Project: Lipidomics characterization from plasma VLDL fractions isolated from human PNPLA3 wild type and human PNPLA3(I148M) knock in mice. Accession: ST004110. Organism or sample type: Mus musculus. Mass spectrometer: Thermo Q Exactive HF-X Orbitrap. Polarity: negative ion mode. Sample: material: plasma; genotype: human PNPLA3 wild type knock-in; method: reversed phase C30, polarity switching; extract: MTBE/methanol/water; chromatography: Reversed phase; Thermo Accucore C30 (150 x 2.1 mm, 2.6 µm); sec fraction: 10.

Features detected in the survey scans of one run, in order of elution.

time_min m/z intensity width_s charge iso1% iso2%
19.80 208.0493 6.7e4 23 - - -
19.80 264.0954 6.6e4 9 - - -
19.82 852.9646 7.5e4 11 - - -
19.82 514.4550 7.4e4 13 - - -
19.82 212.9877 6.9e4 7 - - -
19.82 228.9821 6.6e4 6 - - -
19.82 429.1365 6.2e4 9 - - -
19.83 248.8271 9.5e4 29 - - -
19.83 510.8823 7.5e4 9 - - -
19.83 497.4400 7.3e4 12 - - -
19.85 224.9432 1.4e5 10 - - -
19.85 654.8256 8.4e4 13 - - -
19.85 246.9776 5.9e4 19 - - -
19.86 467.9483 7.8e4 42 - - -
19.86 442.8948 7.6e4 4 - - -
19.86 367.9074 6.1e4 7 - - -
19.86 247.0941 5.8e4 9 - - -
19.88 249.2140 9.6e4 14 - - -
19.88 241.0946 7.7e4 60 - - -
19.88 341.1584 5.9e4 7 - - -
19.89 466.9448 6.8e4 15 - - -
19.91 342.0534 8.9e4 41 - - -
19.92 266.9103 9.0e4 102 - - -
19.92 542.4863 9.0e4 39 - - -
19.92 372.1274 8.9e4 22 - - -
19.92 763.6053 7.4e4 10 - - -
19.92 239.0738 7.2e4 8 - - -
19.92 500.9069 6.7e4 18 - - -
19.92 331.1130 6.4e4 16 - - -
19.92 371.1685 6.4e4 7 - - -
19.92 525.4906 6.0e4 14 - - -
19.94 482.4664 6.0e4 13 - - -
19.95 249.0514 2.1e5 4 - - -
19.95 743.5955 8.6e4 16 - - -
19.95 337.9063 7.3e4 10 - - -
19.97 248.9493 2.4e5 24 - - -
19.97 552.5451 1.0e5 25 - - -
19.97 317.9659 9.6e4 15 - - -
19.97 411.3856 6.7e4 9 - - -
19.97 209.9266 5.1e4 10 - - -
